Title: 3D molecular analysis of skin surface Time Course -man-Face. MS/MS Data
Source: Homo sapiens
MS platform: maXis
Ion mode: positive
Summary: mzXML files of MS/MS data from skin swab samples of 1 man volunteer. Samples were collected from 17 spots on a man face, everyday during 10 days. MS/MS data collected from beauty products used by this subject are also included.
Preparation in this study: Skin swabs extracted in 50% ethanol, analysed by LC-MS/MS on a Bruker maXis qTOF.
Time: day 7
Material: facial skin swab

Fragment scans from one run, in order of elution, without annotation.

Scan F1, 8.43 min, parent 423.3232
<pre>
423.320 = 1000
289.917 = 275
172.069 = 246
385.292 = 222
359.214 = 213
366.242 = 198
412.445 = 184
421.308 = 179
216.921 = 164
420.344 = 164
421.336 = 155
153.045 = 150
294.858 = 150
124.105 = 140
354.234 = 140
384.222 = 130
133.102 = 126
249.257 = 126
216.207 = 111
403.229 = 106
382.220 = 101
168.113 = 77
343.852 = 72
124.120 = 68
</pre>

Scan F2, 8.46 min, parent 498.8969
<pre>
226.952 = 1000
497.357 = 795
362.925 = 705
227.957 = 434
495.849 = 418
260.328 = 385
269.247 = 385
320.869 = 377
496.812 = 377
455.281 = 369
258.210 = 361
495.406 = 361
318.861 = 336
291.219 = 320
121.877 = 312
158.966 = 312
200.058 = 312
495.305 = 312
233.164 = 303
228.965 = 287
363.926 = 279
407.299 = 262
91.048 = 246
430.919 = 238
475.386 = 238
455.120 = 213
457.369 = 213
343.214 = 180
</pre>

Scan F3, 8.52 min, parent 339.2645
<pre>
339.265 = 1000
327.873 = 409
321.314 = 383
282.268 = 339
337.097 = 322
237.113 = 304
163.994 = 296
113.069 = 287
270.974 = 252
299.173 = 130
337.314 = 122
291.715 = 113
</pre>

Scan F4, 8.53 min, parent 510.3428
<pre>
510.343 = 1000
507.318 = 67
257.251 = 64
185.134 = 61
173.156 = 59
205.117 = 58
214.152 = 55
243.170 = 55
333.286 = 48
445.303 = 48
507.367 = 48
119.847 = 46
387.259 = 46
269.740 = 44
289.236 = 44
385.248 = 42
173.099 = 41
347.278 = 41
485.348 = 40
342.403 = 39
</pre>

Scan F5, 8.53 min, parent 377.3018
<pre>
377.301 = 1000
130.991 = 195
330.238 = 176
147.997 = 141
329.226 = 134
375.320 = 73
309.173 = 70
209.969 = 64
373.918 = 64
336.254 = 57
</pre>

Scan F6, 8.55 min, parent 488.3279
<pre>
488.328 = 1000
243.167 = 220
354.878 = 171
277.165 = 149
391.930 = 143
314.247 = 129
226.954 = 126
414.719 = 120
189.027 = 103
285.914 = 103
485.343 = 103
478.332 = 97
485.955 = 97
174.092 = 94
349.302 = 91
355.269 = 91
486.335 = 91
485.857 = 86
423.155 = 83
423.241 = 83
486.243 = 77
486.419 = 66
377.255 = 51
</pre>

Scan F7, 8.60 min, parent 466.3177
<pre>
466.317 = 1000
463.362 = 311
257.127 = 230
209.182 = 204
464.351 = 184
464.388 = 173
463.745 = 168
265.959 = 158
426.466 = 143
455.693 = 143
425.111 = 122
454.920 = 102
376.725 = 56
451.940 = 51
</pre>

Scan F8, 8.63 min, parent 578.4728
<pre>
578.480 = 1000
575.464 = 264
261.901 = 215
576.375 = 211
442.877 = 203
575.763 = 194
576.876 = 169
271.210 = 165
362.932 = 165
376.926 = 165
575.524 = 165
576.537 = 161
561.558 = 157
330.209 = 149
575.366 = 149
115.071 = 132
508.498 = 132
226.951 = 128
441.341 = 128
360.324 = 116
576.470 = 116
541.210 = 103
299.121 = 91
451.839 = 66
425.772 = 62
178.822 = 25
</pre>

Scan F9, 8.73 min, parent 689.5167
<pre>
689.510 = 1000
687.432 = 119
226.954 = 118
686.738 = 116
675.414 = 110
554.388 = 104
642.731 = 101
530.402 = 95
686.432 = 93
158.969 = 90
500.893 = 88
669.428 = 88
687.098 = 88
92.097 = 84
345.308 = 82
620.404 = 78
621.550 = 78
553.882 = 76
264.270 = 75
553.396 = 75
216.921 = 73
371.836 = 71
550.940 = 71
554.895 = 71
686.133 = 71
166.802 = 69
561.331 = 69
685.554 = 69
</pre>

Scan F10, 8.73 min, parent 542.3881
<pre>
214.155 = 1000
243.177 = 365
185.133 = 270
272.195 = 262
231.200 = 234
429.276 = 227
430.285 = 227
185.861 = 209
445.331 = 202
289.241 = 199
108.984 = 195
369.263 = 195
207.146 = 192
301.222 = 188
278.323 = 181
197.116 = 170
308.687 = 170
308.726 = 167
329.230 = 167
484.363 = 167
175.133 = 163
312.219 = 156
448.862 = 156
513.375 = 156
116.956 = 152
540.331 = 152
540.826 = 152
387.270 = 149
</pre>

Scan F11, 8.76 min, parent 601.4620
<pre>
601.466 = 1000
598.525 = 76
465.363 = 72
362.923 = 71
598.688 = 70
430.910 = 67
294.940 = 65
598.574 = 63
328.342 = 61
598.447 = 61
255.171 = 58
463.874 = 55
326.365 = 54
327.200 = 54
599.580 = 53
163.004 = 49
495.464 = 49
535.696 = 49
347.972 = 47
498.904 = 47
561.426 = 47
588.875 = 45
537.425 = 43
498.766 = 42
599.481 = 41
88.062 = 38
158.964 = 38
226.962 = 38
</pre>

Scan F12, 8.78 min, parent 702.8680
<pre>
430.911 = 1000
362.929 = 208
498.889 = 185
566.881 = 157
566.900 = 155
604.577 = 152
688.517 = 149
634.851 = 141
431.914 = 138
249.116 = 132
196.050 = 124
365.134 = 124
226.950 = 118
567.881 = 115
158.965 = 112
676.299 = 112
699.975 = 112
658.401 = 110
680.482 = 107
700.765 = 107
378.373 = 104
364.917 = 101
206.082 = 98
638.127 = 98
373.253 = 96
634.879 = 96
294.940 = 93
296.946 = 93
</pre>

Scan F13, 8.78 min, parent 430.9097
<pre>
226.951 = 1000
362.925 = 157
363.941 = 152
158.966 = 141
391.351 = 124
428.709 = 124
294.935 = 111
159.129 = 104
429.319 = 104
227.963 = 97
391.288 = 92
158.886 = 88
131.929 = 85
360.335 = 85
181.062 = 83
429.393 = 83
345.278 = 81
135.056 = 78
285.928 = 78
391.733 = 78
429.302 = 74
366.070 = 71
254.910 = 60
181.191 = 58
232.262 = 55
393.290 = 55
403.884 = 55
227.942 = 53
</pre>

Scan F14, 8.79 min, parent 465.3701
<pre>
465.370 = 1000
463.270 = 120
463.363 = 120
329.085 = 118
462.148 = 115
237.113 = 110
463.420 = 94
348.176 = 89
357.263 = 84
158.966 = 79
427.309 = 73
440.313 = 73
226.954 = 71
307.080 = 68
423.324 = 68
427.367 = 65
449.891 = 65
462.383 = 44
</pre>

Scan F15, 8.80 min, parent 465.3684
<pre>
465.370 = 1000
226.953 = 413
399.162 = 225
362.937 = 221
463.365 = 211
395.290 = 193
327.228 = 183
228.194 = 174
453.931 = 174
459.990 = 174
341.670 = 169
463.274 = 164
463.350 = 150
463.205 = 131
463.321 = 127
425.337 = 122
417.244 = 113
463.335 = 113
398.176 = 99
323.180 = 89
426.322 = 85
</pre>

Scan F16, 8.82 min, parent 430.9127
<pre>
226.950 = 1000
429.377 = 189
294.935 = 173
226.011 = 112
362.934 = 112
227.062 = 96
226.987 = 94
227.948 = 94
129.902 = 89
428.243 = 87
299.207 = 81
137.029 = 77
331.264 = 71
429.338 = 71
389.208 = 64
158.981 = 60
182.848 = 60
428.384 = 54
358.946 = 48
232.098 = 44
</pre>

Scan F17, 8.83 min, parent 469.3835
<pre>
469.384 = 1000
427.281 = 65
136.118 = 62
336.923 = 55
467.792 = 51
373.207 = 44
401.304 = 44
425.358 = 44
122.899 = 42
350.348 = 42
392.151 = 40
424.861 = 40
459.849 = 39
266.979 = 36
451.438 = 33
343.332 = 32
467.353 = 28
466.365 = 22
</pre>

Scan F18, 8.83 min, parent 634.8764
<pre>
362.926 = 1000
430.914 = 810
226.951 = 575
158.962 = 409
498.890 = 270
608.725 = 218
352.378 = 206
294.939 = 198
149.092 = 179
632.445 = 175
609.074 = 167
632.924 = 163
570.403 = 159
146.168 = 147
363.938 = 147
371.164 = 139
566.867 = 139
613.700 = 139
362.864 = 135
363.163 = 131
631.443 = 131
633.135 = 123
509.414 = 119
569.296 = 115
580.376 = 115
600.460 = 115
365.230 = 111
568.878 = 107
</pre>

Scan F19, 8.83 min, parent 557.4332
<pre>
557.439 = 1000
553.888 = 308
555.369 = 257
554.396 = 220
555.400 = 181
522.325 = 161
439.137 = 144
533.345 = 144
540.465 = 133
316.152 = 127
555.387 = 124
554.893 = 121
115.110 = 119
554.479 = 119
158.971 = 113
498.913 = 107
354.878 = 104
216.918 = 102
273.269 = 99
294.933 = 96
301.201 = 96
352.900 = 96
332.989 = 93
337.142 = 90
491.242 = 90
363.277 = 88
299.204 = 85
455.303 = 85
</pre>

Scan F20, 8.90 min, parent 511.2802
<pre>
142.938 = 1000
511.283 = 569
226.951 = 252
362.928 = 139
135.120 = 136
187.166 = 118
144.938 = 115
160.955 = 115
473.435 = 113
396.213 = 110
103.993 = 105
143.936 = 105
242.932 = 105
119.081 = 92
444.852 = 92
420.270 = 89
262.117 = 87
378.911 = 87
83.959 = 84
141.090 = 84
305.350 = 79
508.399 = 79
142.968 = 73
398.220 = 73
441.772 = 71
467.349 = 66
474.427 = 66
309.376 = 55
</pre>

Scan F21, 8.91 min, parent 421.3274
<pre>
421.328 = 1000
419.320 = 246
216.921 = 228
324.168 = 204
412.655 = 166
419.273 = 161
158.968 = 147
334.953 = 147
107.087 = 133
</pre>

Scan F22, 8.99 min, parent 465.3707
<pre>
465.370 = 1000
397.296 = 151
227.954 = 137
174.795 = 129
362.944 = 112
129.096 = 103
400.277 = 103
463.365 = 103
287.104 = 92
363.399 = 87
390.852 = 87
463.258 = 84
337.786 = 81
362.917 = 75
226.949 = 73
318.905 = 70
329.252 = 70
362.739 = 56
393.986 = 56
365.009 = 47
397.431 = 28
236.094 = 17
</pre>

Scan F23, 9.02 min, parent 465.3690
<pre>
465.375 = 1000
226.952 = 156
324.022 = 151
352.147 = 116
281.110 = 110
362.921 = 104
458.051 = 101
335.238 = 99
463.220 = 93
463.280 = 93
351.919 = 90
395.343 = 87
463.353 = 72
431.914 = 70
459.066 = 55
291.237 = 46
</pre>

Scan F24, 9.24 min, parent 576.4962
<pre>
576.500 = 1000
573.391 = 305
573.520 = 278
164.920 = 246
573.434 = 163
556.331 = 157
395.794 = 154
546.311 = 136
467.427 = 133
321.208 = 127
460.161 = 127
531.347 = 127
153.124 = 124
381.011 = 121
513.385 = 121
539.337 = 121
150.114 = 115
306.893 = 112
460.021 = 112
539.305 = 109
562.200 = 107
573.442 = 101
533.575 = 98
574.300 = 95
226.961 = 92
439.141 = 92
545.860 = 92
430.922 = 89
</pre>

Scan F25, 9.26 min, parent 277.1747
<pre>
277.179 = 1000
277.232 = 240
276.192 = 229
277.139 = 177
276.169 = 160
</pre>

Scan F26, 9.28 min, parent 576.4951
<pre>
576.495 = 1000
574.496 = 115
164.923 = 79
573.378 = 78
282.194 = 75
241.210 = 70
226.957 = 69
379.907 = 69
374.661 = 67
573.529 = 67
507.246 = 66
458.416 = 64
574.454 = 64
158.966 = 61
570.241 = 61
199.035 = 58
556.494 = 58
325.258 = 55
574.399 = 55
531.369 = 54
536.313 = 52
447.926 = 48
529.279 = 46
573.447 = 46
92.868 = 45
527.079 = 43
402.265 = 42
152.113 = 39
</pre>

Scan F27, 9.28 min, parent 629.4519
<pre>
214.156 = 1000
185.132 = 500
243.186 = 454
609.358 = 388
251.203 = 357
427.182 = 322
503.399 = 322
543.407 = 301
226.958 = 296
184.893 = 291
371.248 = 291
272.190 = 275
369.264 = 275
605.375 = 260
173.154 = 255
627.588 = 255
609.073 = 245
422.868 = 235
289.229 = 230
626.426 = 230
274.181 = 224
273.197 = 219
487.297 = 219
566.369 = 219
311.206 = 214
347.297 = 214
627.425 = 214
158.966 = 209
</pre>

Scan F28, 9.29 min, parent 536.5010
<pre>
536.501 = 1000
532.705 = 556
298.272 = 463
134.998 = 435
277.251 = 407
399.186 = 370
294.294 = 343
266.257 = 324
519.458 = 324
263.239 = 287
457.871 = 287
496.350 = 287
533.349 = 287
280.262 = 278
533.436 = 278
512.933 = 269
419.157 = 259
247.122 = 241
430.925 = 241
470.287 = 231
363.933 = 213
155.899 = 56
</pre>

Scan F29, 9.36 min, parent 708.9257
<pre>
640.947 = 1000
640.441 = 846
641.947 = 210
301.204 = 203
707.196 = 182
705.424 = 168
691.422 = 161
311.294 = 157
705.535 = 157
706.461 = 157
533.348 = 154
641.307 = 154
706.714 = 154
294.919 = 150
578.889 = 150
707.099 = 150
141.142 = 147
385.139 = 147
641.448 = 143
574.382 = 140
641.118 = 140
446.877 = 136
481.349 = 133
158.983 = 129
706.794 = 129
431.915 = 126
309.288 = 119
437.182 = 119
</pre>

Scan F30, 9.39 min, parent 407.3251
<pre>
407.326 = 1000
226.949 = 421
404.296 = 226
164.216 = 213
405.257 = 186
405.190 = 181
135.003 = 177
203.184 = 172
222.176 = 167
135.059 = 145
202.988 = 140
362.295 = 136
367.801 = 136
405.327 = 91
371.248 = 63
382.955 = 50
403.896 = 50
</pre>

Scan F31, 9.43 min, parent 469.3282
<pre>
469.326 = 1000
467.288 = 339
467.791 = 315
467.512 = 208
333.930 = 179
467.146 = 167
467.369 = 161
330.990 = 155
464.547 = 131
466.372 = 107
427.350 = 71
440.350 = 71
</pre>

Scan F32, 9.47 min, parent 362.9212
<pre>
226.952 = 1000
158.964 = 390
361.235 = 189
361.328 = 171
195.056 = 149
361.298 = 116
268.251 = 107
361.169 = 107
158.845 = 94
164.968 = 94
160.881 = 85
227.959 = 85
227.169 = 64
227.241 = 64
227.025 = 58
295.948 = 55
</pre>

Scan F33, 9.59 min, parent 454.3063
<pre>
454.304 = 1000
264.151 = 548
413.282 = 500
432.704 = 414
412.728 = 385
452.784 = 375
131.968 = 356
387.319 = 298
414.278 = 289
411.334 = 269
265.878 = 260
107.089 = 250
415.223 = 212
320.848 = 202
414.505 = 202
412.320 = 192
452.513 = 183
</pre>

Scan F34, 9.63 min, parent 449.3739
<pre>
449.373 = 1000
259.032 = 691
226.946 = 673
433.402 = 427
187.032 = 418
447.091 = 391
135.054 = 382
447.217 = 364
260.016 = 354
447.352 = 300
381.289 = 255
407.796 = 245
385.170 = 227
368.816 = 209
228.272 = 127
</pre>

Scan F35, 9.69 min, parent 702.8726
<pre>
699.492 = 1000
698.989 = 799
430.917 = 743
699.990 = 535
362.925 = 528
226.952 = 493
158.966 = 490
566.888 = 448
669.969 = 399
670.468 = 271
700.510 = 250
432.931 = 229
661.134 = 208
90.978 = 205
699.400 = 194
683.562 = 191
498.894 = 188
700.499 = 184
337.150 = 177
431.909 = 174
699.746 = 170
699.567 = 167
363.935 = 160
682.100 = 156
701.341 = 156
232.090 = 153
427.327 = 153
669.357 = 153
</pre>

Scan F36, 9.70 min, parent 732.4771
<pre>
698.485 = 1000
698.987 = 900
699.491 = 440
688.448 = 226
730.693 = 191
697.499 = 171
158.960 = 169
728.454 = 169
690.599 = 166
729.175 = 166
356.264 = 160
697.573 = 146
566.894 = 137
714.187 = 131
226.954 = 129
475.274 = 129
710.787 = 126
730.626 = 123
664.556 = 120
363.946 = 117
726.983 = 117
702.845 = 114
430.915 = 111
499.928 = 109
699.961 = 109
729.524 = 109
460.927 = 106
529.167 = 106
</pre>

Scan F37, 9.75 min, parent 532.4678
<pre>
532.469 = 1000
529.360 = 315
226.955 = 298
530.378 = 248
497.800 = 227
530.510 = 223
158.966 = 206
529.419 = 198
362.927 = 156
161.181 = 151
491.448 = 151
525.202 = 143
255.230 = 139
352.893 = 130
430.906 = 109
466.221 = 109
530.428 = 105
497.507 = 101
498.902 = 101
165.852 = 63
501.149 = 46
</pre>
